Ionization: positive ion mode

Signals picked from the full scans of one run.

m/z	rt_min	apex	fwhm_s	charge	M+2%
574.386	6.98	5.7e3	4	1	-
625.391	6.98	5.1e3	6	-	-
184.985	6.98	7.0e3	24	-	-
90.508	6.99	2.1e4	31	-	-
99.513	6.99	8.1e3	28	-	-
508.339	6.99	7.7e3	4	-	-
780.548	7.00	2.4e4	2	1	-
628.380	7.00	2.0e4	4	1	10
808.579	7.00	1.5e4	2	1	-
441.187	7.00	7.7e3	2	-	-
480.404	7.00	5.7e3	3	1	-
754.530	7.00	5.3e3	2	1	-
782.564	7.00	4.2e4	2	1	-
572.368	7.00	2.2e4	2	1	-
810.594	7.00	1.3e4	3	-	-
806.562	7.00	1.1e4	2	1	-
448.288	7.00	1.0e4	2	-	-
399.217	7.00	8.1e3	3	-	-
583.269	7.00	7.0e3	3	-	-
516.347	7.00	6.9e3	4	1	-
832.584	7.00	6.3e3	2	-	-
588.261	7.00	6.0e3	3	-	-
338.346	7.01	8.9e3	1	-	-
510.280	7.01	7.8e3	1	-	-
550.386	7.02	3.2e4	3	1	-
566.276	7.02	2.2e4	2	1	-
518.255	7.02	1.8e4	4	-	-
512.285	7.02	9.2e3	2	2	-
529.259	7.02	7.8e3	3	-	-
270.144	7.02	7.1e3	4	-	-
470.773	7.02	6.9e3	3	2	-
302.615	7.02	6.2e3	3	-	-
752.936	7.02	5.1e3	3	2	-
281.151	7.02	5.0e3	3	-	-
279.616	7.02	5.0e3	2	-	-
504.533	7.02	4.5e4	3	-	-
538.244	7.02	3.2e4	3	1	38
760.925	7.02	1.5e4	3	2	-
520.771	7.02	1.2e4	3	-	-
252.649	7.02	9.0e3	4	2	-
958.538	7.02	7.8e3	3	1	-
459.219	7.02	7.5e3	4	-	-
503.291	7.02	6.1e3	3	2	-
262.637	7.02	5.8e3	2	-	-
464.531	7.03	4.6e4	3	1	-
985.613	7.03	2.8e4	3	1	23
273.163	7.03	2.1e4	4	-	-
500.244	7.03	1.6e4	4	-	-
482.946	7.03	1.6e4	3	-	-
261.646	7.03	1.5e4	3	-	-
940.531	7.03	1.1e4	3	1	25
290.138	7.03	1.1e4	3	-	-
485.152	7.03	8.2e3	2	-	-
487.914	7.03	8.0e3	2	-	-
464.703	7.03	6.8e3	2	-	-
502.796	7.03	6.4e3	3	-	-
781.947	7.04	1.1e4	3	2	-
500.801	7.04	1.2e4	3	-	-
541.296	7.04	8.7e3	4	-	-
533.306	7.04	8.0e3	3	1	-
514.333	7.05	4.3e4	3	2	-
531.309	7.05	2.6e4	3	2	-
522.556	7.05	8.8e3	3	-	-
528.914	7.05	3.0e4	3	-	-
491.794	7.05	1.2e4	5	2	-
529.123	7.05	8.6e3	2	-	-
527.484	7.06	4.6e4	3	-	-
184.073	7.06	3.0e4	4	-	-
527.615	7.06	3.0e4	2	-	-
283.661	7.06	1.2e4	4	2	-
794.988	7.06	1.1e4	3	2	-
527.213	7.06	1.1e4	2	-	-
289.647	7.06	6.5e3	4	-	-
535.858	7.06	4.6e4	3	1	-
806.023	7.06	3.7e4	3	1	-
294.188	7.06	2.8e4	4	2	-
273.674	7.06	2.1e4	4	2	-
797.033	7.06	1.9e4	2	2	-
311.162	7.06	1.6e4	4	2	-
814.012	7.06	1.2e4	3	2	-
281.968	7.06	1.1e4	3	-	-
312.160	7.06	7.6e3	5	2	-
295.186	7.06	6.2e3	5	2	-
535.356	7.07	4.1e4	3	1	-
291.650	7.07	1.2e4	4	-	-
303.192	7.07	1.1e4	4	2	-
272.659	7.07	7.3e3	4	-	-
543.583	7.07	6.4e3	2	-	-
551.332	7.07	5.2e3	2	-	-
510.773	7.07	4.9e3	5	2	-
290.663	7.07	4.0e4	5	2	-
554.332	7.07	2.5e4	3	2	-
554.832	7.07	1.3e4	4	2	-
375.214	7.07	1.2e4	3	3	-
283.175	7.07	1.1e4	4	-	-
314.029	7.07	5.5e3	4	-	-
370.365	7.07	5.2e3	5	1	-
808.024	7.08	1.9e4	3	1	9
592.344	7.08	1.2e4	4	1	20
626.301	7.08	1.0e4	4	1	-
600.403	7.08	9.7e3	3	1	-
839.522	7.08	8.8e3	3	2	-
388.203	7.08	5.8e3	4	2	-
847.511	7.08	5.7e3	3	2	-
571.305	7.08	5.7e3	3	2	-
809.532	7.08	5.6e3	2	-	-
585.833	7.08	5.3e3	3	2	-
546.774	7.08	3.0e4	3	-	-
323.639	7.08	1.5e4	4	2	-
332.628	7.08	7.2e3	4	2	-
630.306	7.08	5.1e3	4	-	-
625.312	7.09	1.6e4	4	-	-
614.338	7.09	8.2e3	3	1	-
315.651	7.09	6.3e3	4	2	-
546.894	7.09	6.1e3	1	-	-
631.328	7.09	2.4e4	3	1	-
646.277	7.09	1.7e4	4	1	19
429.317	7.10	5.9e3	3	1	-
478.328	7.10	5.0e3	7	-	-
81.520	7.12	1.2e4	9	-	-
84.960	7.12	9.1e3	7	-	-
385.289	7.12	4.9e3	4	-	-
273.646	7.13	1.3e4	4	2	-
475.284	7.13	8.0e3	7	-	-
505.223	7.13	6.9e3	4	1	-
214.918	7.13	6.9e3	7	-	-
530.321	7.13	2.9e4	3	1	-
490.329	7.13	1.2e4	3	1	-
367.320	7.13	1.2e4	3	1	-
97.991	7.13	9.8e3	8	-	-
503.245	7.13	7.7e3	4	-	-
531.320	7.13	6.6e3	4	-	-
508.567	7.13	5.5e3	2	-	-
123.040	7.13	5.0e3	9	-	-
598.371	7.14	1.7e4	4	1	-
339.288	7.14	9.3e3	7	-	-
361.235	7.14	9.6e3	4	-	-
425.266	7.15	9.7e3	2	1	-
110.008	7.15	6.5e3	7	-	-
286.681	7.15	6.4e3	4	2	-
657.344	7.15	4.9e3	4	1	-
550.623	7.15	3.5e4	3	1	-
344.261	7.15	3.4e4	4	1	7
634.338	7.15	1.0e4	3	1	-
588.342	7.15	8.4e3	5	1	-
513.295	7.15	7.4e3	3	1	-
475.278	7.15	7.2e3	3	-	-
450.308	7.16	5.7e3	3	-	-
125.986	7.16	4.6e4	7	-	-
488.357	7.16	1.8e4	5	-	-
371.264	7.16	1.2e4	8	2	-
225.911	7.16	7.1e3	8	-	-
184.985	7.17	6.7e3	7	-	-
706.528	7.17	5.2e3	2	-	-
361.232	7.17	1.0e4	7	1	-
605.547	7.17	5.9e3	7	1	-
520.336	7.17	5.6e3	3	1	-
413.268	7.17	5.3e3	7	-	-
217.104	7.17	5.2e3	7	-	-
443.251	7.18	1.6e4	8	-	-
217.107	7.18	5.3e3	2	-	-
421.270	7.18	3.6e4	23	-	-
343.288	7.19	8.5e3	10	-	-
546.480	7.19	5.8e3	6	1	-
325.201	7.20	1.3e4	2	1	-
347.195	7.20	9.2e3	2	-	-
867.533	7.20	6.0e3	3	1	-
752.512	7.20	5.2e3	8	1	-
359.150	7.20	2.0e4	3	1	-
282.635	7.20	1.3e4	3	-	-
567.275	7.20	6.4e3	6	-	-
357.143	7.20	5.9e3	3	-	-
285.221	7.21	3.4e4	3	1	-
267.210	7.21	1.1e4	3	-	-
422.725	7.21	6.5e3	3	-	-
504.779	7.21	6.5e3	4	-	-
502.260	7.21	1.1e4	5	1	-
513.262	7.21	6.1e3	4	2	-
253.652	7.22	2.2e4	4	2	-
300.289	7.22	1.3e4	3	1	-
524.247	7.22	1.3e4	5	1	-
736.935	7.22	8.4e3	3	2	-
751.387	7.22	8.4e3	3	-	-
259.170	7.22	6.5e3	3	-	-
487.303	7.22	5.8e3	3	2	-
388.395	7.22	5.1e3	4	1	-
522.247	7.22	3.4e4	5	-	-
484.250	7.22	1.7e4	5	-	-
478.318	7.22	1.6e4	4	-	-
265.166	7.22	1.5e4	5	2	-
282.140	7.22	1.1e4	5	-	-
457.696	7.22	5.5e3	3	-	-
744.589	7.22	5.4e3	12	-	-
717.962	7.22	5.4e3	3	2	-
950.618	7.22	4.9e3	3	2	-
392.291	7.23	4.3e4	3	1	-
477.314	7.23	3.6e4	3	2	-
716.594	7.23	2.4e4	3	1	17
470.543	7.23	2.2e4	3	-	-
953.621	7.23	1.9e4	3	1	30
423.285	7.23	1.9e4	4	1	-
468.104	7.23	1.8e4	3	-	-
975.608	7.23	1.7e4	3	1	-
244.654	7.23	1.2e4	4	2	-
705.579	7.23	1.2e4	5	-	-
926.549	7.23	1.2e4	3	1	18
470.816	7.23	1.0e4	1	-	-
762.596	7.23	8.1e3	3	-	-
908.540	7.23	6.6e3	3	1	-
427.257	7.23	6.5e3	3	-	-
951.114	7.23	5.2e3	3	2	-
450.330	7.24	2.6e4	3	1	-
987.566	7.24	1.7e4	3	1	51
991.582	7.24	5.8e3	3	1	-
762.592	7.24	7.5e3	7	-	-
456.404	7.25	4.7e4	3	1	5
506.314	7.25	1.0e4	2	-	-
523.249	7.25	7.7e3	6	-	-
273.667	7.25	1.5e4	3	-	-
510.798	7.25	9.5e3	2	-	-
506.827	7.25	5.3e3	3	-	-
507.333	7.26	1.5e4	3	2	-
733.400	7.26	6.8e3	4	1	-
547.350	7.26	5.9e3	3	-	-
274.676	7.27	2.7e4	3	-	-
482.420	7.27	2.3e4	2	1	-
473.299	7.27	1.4e4	3	1	-
532.609	7.27	5.8e3	2	-	-
445.120	7.27	5.1e3	3	1	31
485.111	7.27	8.8e3	3	1	25
354.294	7.27	5.1e3	7	-	-
282.635	7.28	1.8e4	6	2	-
496.339	7.28	1.3e4	6	1	-
341.305	7.28	2.6e4	12	1	-
104.106	7.28	2.0e4	6	-	-
564.261	7.28	1.4e4	10	-	-
560.368	7.28	1.3e4	3	1	-
807.569	7.28	6.4e3	9	-	-
752.519	7.28	5.8e3	10	-	-
867.541	7.28	5.4e3	5	1	-
548.295	7.29	4.2e4	12	1	-
538.385	7.29	1.9e4	4	1	-
354.287	7.29	5.4e3	3	-	-
413.268	7.29	5.3e3	3	-	-
482.323	7.30	7.6e3	9	-	-
598.380	7.30	7.6e3	4	-	-
751.410	7.30	9.4e3	3	-	-
142.978	7.30	6.2e3	4	-	-
265.650	7.31	1.2e4	4	2	-
492.572	7.31	2.4e4	3	-	-
487.248	7.31	6.5e3	3	-	-
320.331	7.32	4.9e3	4	1	-
534.363	7.32	1.7e4	4	-	-
337.273	7.33	1.3e4	3	-	-
355.282	7.33	7.9e3	4	1	-
439.230	7.33	7.7e3	4	1	-
245.224	7.33	7.5e3	3	-	-
263.237	7.33	1.5e4	4	-	-
377.266	7.33	1.3e4	3	1	-
558.388	7.33	1.0e4	3	-	-
536.407	7.34	3.6e4	3	-	-
243.210	7.34	1.3e4	3	-	-
355.287	7.34	7.6e3	3	-	-
301.201	7.34	6.3e3	4	1	-
317.179	7.35	3.6e4	3	1	-
335.151	7.35	2.9e4	3	1	34
323.194	7.35	5.3e3	3	-	-
548.406	7.35	5.2e3	22	-	-
385.167	7.35	4.9e3	4	-	-
158.027	7.37	2.1e4	20	-	-
326.305	7.37	2.2e4	3	1	-
343.286	7.37	1.2e4	9	-	-
348.285	7.37	5.1e3	3	-	-
125.986	7.38	2.7e4	12	-	-
142.979	7.38	6.3e3	14	-	-
225.911	7.38	6.2e3	18	-	-
361.234	7.39	1.2e4	16	1	-
184.985	7.39	7.7e3	11	-	-
428.340	7.39	5.0e3	3	-	-
185.115	7.39	5.2e3	18	-	-
140.998	7.40	1.1e4	19	-	-
217.107	7.40	6.2e3	3	-	-
735.415	7.41	2.2e4	2	1	11
496.340	7.41	2.1e4	4	1	-
99.513	7.41	8.3e3	18	-	-
143.958	7.41	6.3e3	13	-	-
428.332	7.41	5.3e3	8	1	-
215.092	7.41	4.9e3	12	-	-
125.087	7.41	8.7e3	6	-	-
371.266	7.42	1.3e4	26	-	-
514.326	7.42	3.0e4	4	-	-
546.484	7.42	9.9e3	16	-	-
515.336	7.42	6.8e3	4	1	-
492.572	7.42	5.1e3	3	-	-
538.386	7.43	4.2e4	3	1	-
534.389	7.43	6.1e3	4	-	-
560.369	7.45	2.0e4	3	1	-
435.179	7.45	7.2e3	5	1	-
536.407	7.46	1.6e4	4	-	-
245.151	7.46	7.6e3	3	-	-
329.577	7.46	4.2e4	2	1	-
351.219	7.46	4.1e4	3	1	13
293.225	7.46	3.2e4	3	1	-
383.165	7.46	1.7e4	3	1	-
558.387	7.46	1.1e4	3	1	-
215.179	7.46	1.0e4	2	-	-
259.170	7.46	1.0e4	3	1	-
735.387	7.46	9.2e3	2	1	54
247.167	7.46	8.8e3	4	-	-
128.061	7.46	8.4e3	3	-	-
115.053	7.46	8.3e3	3	-	-
273.183	7.46	7.4e3	4	-	-
540.340	7.46	7.0e3	5	1	-
723.430	7.46	6.7e3	2	-	-
175.147	7.46	6.0e3	3	-	-
233.152	7.46	5.9e3	3	-	-
287.201	7.46	5.8e3	3	-	-
779.536	7.46	5.7e3	3	-	-
131.085	7.46	5.2e3	3	-	-
666.480	7.46	5.0e3	7	-	-
382.162	7.46	4.9e3	3	-	-
717.416	7.47	1.0e4	2	1	-
389.174	7.47	7.7e3	4	1	-
283.203	7.47	6.4e3	3	-	-
219.138	7.47	5.0e3	2	-	-
269.227	7.47	9.6e3	3	1	-
305.247	7.48	4.7e4	3	1	-
502.327	7.48	1.2e4	4	1	25
584.403	7.48	7.9e3	4	1	-
522.355	7.48	5.8e3	5	-	-
562.422	7.49	1.7e4	4	1	-
146.979	7.49	5.5e3	29	-	-
679.417	7.49	5.5e3	3	1	-
199.187	7.50	7.6e3	30	-	-
343.285	7.50	1.7e4	8	-	-
310.311	7.51	7.7e3	5	-	-
151.034	7.51	6.7e3	2	-	-
77.039	7.51	5.3e3	2	-	-
214.090	7.51	4.0e4	20	1	-
256.263	7.52	2.3e4	4	1	-
352.177	7.54	2.8e4	2	1	40
238.222	7.54	2.2e4	3	-	-
255.232	7.54	1.7e4	2	-	-
582.370	7.54	5.8e3	6	1	-
299.195	7.54	5.8e3	2	-	-
219.210	7.54	4.6e4	3	-	-
311.151	7.54	3.0e4	2	1	38
334.204	7.54	1.3e4	2	1	-
318.226	7.54	1.1e4	3	1	17
293.178	7.54	1.1e4	2	1	-
368.199	7.56	2.8e4	2	2	-
714.737	7.56	2.3e4	2	-	-
377.183	7.56	1.9e4	3	2	-
753.357	7.56	8.6e3	3	1	-
360.209	7.56	7.4e3	2	2	-
455.180	7.56	3.3e4	3	1	-
473.411	7.56	2.2e4	2	-	-
735.671	7.56	2.0e4	2	-	-
159.076	7.56	1.8e4	3	-	-
325.139	7.56	8.6e3	3	-	-
378.182	7.56	7.9e3	3	2	-
529.253	7.56	7.6e3	3	1	-
721.216	7.57	3.7e4	1	-	-
804.398	7.57	1.4e4	3	1	-
510.449	7.57	6.5e3	3	1	-
757.377	7.57	7.0e3	4	1	-
703.447	7.57	6.7e3	3	-	-
217.158	7.58	1.7e4	3	-	-
633.516	7.58	8.3e3	3	1	-
670.419	7.58	6.8e3	5	-	-
378.297	7.58	6.1e3	9	-	-
263.201	7.58	5.8e3	3	-	-
354.294	7.58	5.1e3	2	-	-
339.288	7.58	5.0e3	24	-	-
327.215	7.58	3.7e4	4	1	-
717.892	7.58	2.2e4	2	-	-
687.388	7.58	1.7e4	4	1	46
128.061	7.58	1.7e4	3	-	-
203.179	7.58	1.5e4	3	1	-
115.053	7.58	1.5e4	3	-	-
223.167	7.58	1.4e4	3	-	-
249.185	7.58	1.4e4	3	1	-
370.276	7.58	1.4e4	13	-	-
147.043	7.58	1.1e4	2	-	-
209.152	7.58	9.9e3	3	-	-
712.452	7.58	9.7e3	2	-	-
592.468	7.58	9.2e3	9	1	-
191.178	7.58	9.0e3	3	1	-
121.100	7.58	8.8e3	3	-	-
546.350	7.58	8.8e3	3	-	-
307.666	7.58	8.4e3	2	-	-
614.451	7.58	8.1e3	4	-	-
577.517	7.58	7.8e3	5	1	-
129.069	7.58	7.8e3	3	-	-
193.120	7.58	7.8e3	3	-	-
145.101	7.58	7.7e3	3	-	-
740.481	7.58	7.5e3	1	-	-
133.100	7.58	6.5e3	3	-	-
137.132	7.58	6.5e3	3	-	-
141.066	7.58	6.5e3	2	-	-
